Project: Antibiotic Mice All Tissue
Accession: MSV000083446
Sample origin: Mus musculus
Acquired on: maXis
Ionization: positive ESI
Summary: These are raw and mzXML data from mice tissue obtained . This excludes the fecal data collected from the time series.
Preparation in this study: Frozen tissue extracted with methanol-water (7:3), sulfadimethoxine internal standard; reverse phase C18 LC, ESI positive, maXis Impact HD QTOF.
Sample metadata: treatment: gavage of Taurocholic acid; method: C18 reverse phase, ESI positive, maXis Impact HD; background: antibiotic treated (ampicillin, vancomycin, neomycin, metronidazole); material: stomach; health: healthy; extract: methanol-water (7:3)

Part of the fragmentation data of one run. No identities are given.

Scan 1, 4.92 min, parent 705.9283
strong (>30%): 211.1452 376.2259 673.4023
medium (5-30%): 183.1506 298.1788 313.1920 377.2272 463.2563 625.3658 674.4047

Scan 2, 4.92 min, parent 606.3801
strong (>30%): 166.0857 183.1486 211.1453 298.1775 313.1916 376.2263 398.2787 426.2764 539.3601
medium (5-30%): 185.1310

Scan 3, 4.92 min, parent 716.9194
strong (>30%): 376.2240
medium (5-30%): 183.1485 200.1037 211.1418 313.1904 342.1789 384.2206 463.2594 625.3744 673.4022

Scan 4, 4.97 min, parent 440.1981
strong (>30%): 145.0297 177.0547 325.1146
medium (5-30%): 130.0488 166.0831 173.1344 178.0578 265.1538 326.1099 351.0925

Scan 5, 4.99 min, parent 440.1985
strong (>30%): 177.0557
medium (5-30%): 137.0594 145.0281 178.0598 308.0678 351.0914 422.1542
weak (<5%): 117.0301 326.1098 352.0926

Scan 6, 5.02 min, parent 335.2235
strong (>30%): 117.0335 145.0297 149.0589 177.0552
medium (5-30%): 89.0375 134.0341 144.0794
weak (<5%): 91.0525 117.0712 155.0849

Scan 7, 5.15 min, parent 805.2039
strong (>30%): 120.0816 241.0848 330.1317 401.1703 500.2454 741.4670 742.4727
medium (5-30%): 406.7591 587.2767 805.2106

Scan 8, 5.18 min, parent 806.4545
strong (>30%): 120.0804 330.1316 401.1707 500.2412 741.4588
medium (5-30%): 86.0976 129.1011 144.0672 371.2342 402.1697

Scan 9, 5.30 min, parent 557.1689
strong (>30%): 177.0548
medium (5-30%): 117.0352 145.0301 169.0505 178.0586
weak (<5%): 109.0282 179.0570 184.0731 213.1627 221.0440

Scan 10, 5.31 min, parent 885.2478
strong (>30%): 885.2448
medium (5-30%): 86.0955 129.1001 141.1052 169.0983 177.0528 197.1325 240.1336 343.0972 676.3922

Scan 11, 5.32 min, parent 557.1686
strong (>30%): 145.0307 169.0503 177.0565
medium (5-30%): 120.0797 178.0643
weak (<5%): 175.0417 224.0873 229.1171 267.2061 306.1173

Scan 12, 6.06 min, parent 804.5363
strong (>30%): 431.2155 490.2921
medium (5-30%): 104.1079 432.2213 491.2955 492.2979
